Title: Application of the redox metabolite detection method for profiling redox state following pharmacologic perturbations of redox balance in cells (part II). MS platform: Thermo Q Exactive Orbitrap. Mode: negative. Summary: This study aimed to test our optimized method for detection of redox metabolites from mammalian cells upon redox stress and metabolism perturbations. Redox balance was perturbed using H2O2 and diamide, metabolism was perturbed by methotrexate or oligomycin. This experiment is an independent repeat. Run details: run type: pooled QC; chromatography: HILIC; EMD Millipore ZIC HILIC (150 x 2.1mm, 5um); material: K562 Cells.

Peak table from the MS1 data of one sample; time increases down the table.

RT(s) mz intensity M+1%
534 305.096 6.7e4 -
534 317.036 6.2e4 -
534 134.047 6.2e4 -
534 312.172 5.8e4 -
534 224.055 5.6e4 -
534 127.999 5.1e4 -
534 326.061 4.7e4 -
534 364.053 4.4e4 -
534 396.961 4.4e4 -
534 250.021 4.0e4 -
534 241.145 3.9e4 -
534 242.176 3.8e4 -
534 659.160 3.8e4 -
534 401.077 3.7e4 -
534 258.062 3.4e4 -
534 395.085 3.4e4 -
535 516.028 3.9e4 -
536 302.959 3.2e5 -
536 506.106 1.4e5 -
536 277.033 1.2e5 -
536 332.012 1.2e5 -
536 265.057 1.1e5 -
536 158.127 9.9e4 -
536 154.015 9.5e4 -
536 176.044 8.3e4 -
536 280.977 7.7e4 -
536 331.052 7.0e4 -
536 239.060 6.7e4 -
536 270.011 6.7e4 -
536 291.993 6.2e4 -
536 130.999 5.9e4 -
536 436.160 5.3e4 -
536 331.056 4.3e4 -
536 221.988 4.3e4 -
536 326.043 4.3e4 -
536 294.135 4.1e4 -
536 238.109 3.9e4 -
536 230.998 3.7e4 -
536 261.983 3.7e4 -
536 377.089 3.6e4 -
536 236.106 3.5e4 -
536 399.132 3.5e4 -
537 435.079 8.0e4 -
537 250.046 5.5e4 -
537 335.062 4.5e4 -
538 547.169 4.4e5 14
538 140.984 4.0e5 -
538 181.029 3.0e5 -
538 359.120 2.9e5 19
538 95.014 2.5e5 -
538 95.934 1.6e5 -
538 141.017 1.6e5 -
538 102.020 1.5e5 -
538 153.017 1.5e5 -
538 235.122 1.4e5 -
538 170.997 1.3e5 -
538 125.024 1.2e5 -
538 417.189 1.1e5 29
538 348.026 1.1e5 23
538 378.086 1.1e5 40
538 140.982 1.0e5 -
538 114.028 1.0e5 -
538 239.140 9.5e4 -
538 383.986 9.3e4 -
538 293.052 8.3e4 -
538 321.095 7.6e4 -
538 78.959 7.5e4 -
538 143.976 7.3e4 -
538 309.916 7.2e4 -
538 494.047 7.2e4 -
538 313.062 7.2e4 -
538 96.977 7.1e4 -
538 321.047 7.0e4 -
538 275.054 6.7e4 -
538 317.025 6.5e4 -
538 194.046 6.0e4 -
538 74.025 5.5e4 -
538 411.142 5.2e4 -
538 159.030 5.1e4 -
538 88.012 4.9e4 -
538 205.053 4.8e4 -
538 304.954 4.3e4 -
538 300.120 4.2e4 -
538 349.162 4.2e4 -
538 390.145 4.0e4 -
538 233.988 4.0e4 -
538 261.060 4.0e4 -
538 485.203 3.8e4 -
538 253.145 3.8e4 -
538 395.100 3.6e4 -
538 533.105 3.5e4 -
538 385.116 3.4e4 -
538 370.100 3.4e4 -
540 353.073 3.6e5 17
540 546.173 7.0e4 -
541 383.048 4.2e5 13
541 254.016 3.3e5 -
541 88.004 2.9e5 -
541 472.064 2.8e5 12
541 149.046 2.0e5 -
541 394.081 1.6e5 -
541 227.104 1.1e5 -
541 429.152 1.0e5 -
541 133.014 8.3e4 -
541 329.013 7.4e4 -
541 187.098 6.6e4 -
541 291.072 6.6e4 -
541 353.994 6.3e4 -
541 360.071 6.2e4 -
541 257.982 6.1e4 -
541 393.084 6.0e4 -
541 245.030 6.0e4 -
541 396.084 5.5e4 -
541 369.029 5.3e4 -
541 322.114 5.3e4 -
541 239.077 5.1e4 -
541 515.088 4.9e4 -
541 241.012 4.9e4 -
541 559.134 4.9e4 -
541 265.148 4.8e4 -
541 427.127 4.4e4 -
541 544.087 4.4e4 -
541 336.328 4.3e4 -
541 227.993 4.2e4 -
541 426.969 3.9e4 -
541 369.019 3.8e4 -
541 288.022 3.5e4 -
541 249.171 3.5e4 -
542 308.037 1.5e5 -
542 357.047 1.0e5 -
542 685.137 9.8e4 21
542 396.096 9.2e4 -
542 231.099 4.8e4 -
543 288.076 3.1e5 10
543 239.065 2.0e5 -
543 378.073 1.7e5 -
543 182.964 1.5e5 -
543 521.106 1.4e5 37
543 335.096 1.4e5 -
543 282.029 1.3e5 -
543 401.058 1.2e5 -
543 227.053 1.1e5 -
543 397.080 9.8e4 28
543 227.065 9.7e4 -
543 381.032 9.0e4 -
543 684.088 8.7e4 63
543 385.147 8.6e4 -
543 336.095 7.5e4 -
543 72.017 7.3e4 -
543 254.079 6.8e4 -
543 499.111 6.2e4 -
543 380.048 6.1e4 -
543 353.043 6.0e4 -
543 562.038 5.0e4 -
543 243.030 4.7e4 -
543 500.113 4.4e4 -
543 322.084 4.3e4 -
543 299.045 4.1e4 -
543 426.938 3.9e4 -
543 402.166 3.9e4 -
543 286.981 3.8e4 -
543 265.020 3.5e4 -
544 383.101 1.7e5 -
544 316.017 8.0e4 -
544 336.105 7.2e4 -
545 108.013 4.1e5 -
545 292.059 3.4e5 -
545 362.078 2.5e5 -
545 276.064 1.9e5 -
545 382.064 1.7e5 -
545 316.035 1.2e5 -
545 73.569 1.0e5 -
545 481.165 9.3e4 -
545 74.991 9.0e4 -
545 163.062 8.9e4 -
545 459.170 8.6e4 -
545 102.056 8.6e4 -
545 287.017 8.2e4 -
545 341.073 6.3e4 -
545 374.054 6.3e4 -
545 356.150 5.9e4 -
545 341.062 5.8e4 -
545 663.153 5.5e4 21
545 390.049 5.1e4 -
545 224.083 4.7e4 -
545 444.116 4.5e4 -
545 329.079 4.4e4 -
545 371.066 4.3e4 -
545 275.089 4.2e4 -
545 357.027 3.7e4 -
546 511.129 6.6e4 -
547 343.077 4.4e5 18
547 375.038 3.6e5 -
547 146.059 3.4e5 -
547 339.058 1.6e5 -
547 73.568 9.4e4 -
547 343.064 8.7e4 -
547 306.027 8.3e4 -
547 305.052 8.2e4 -
547 468.078 7.7e4 -
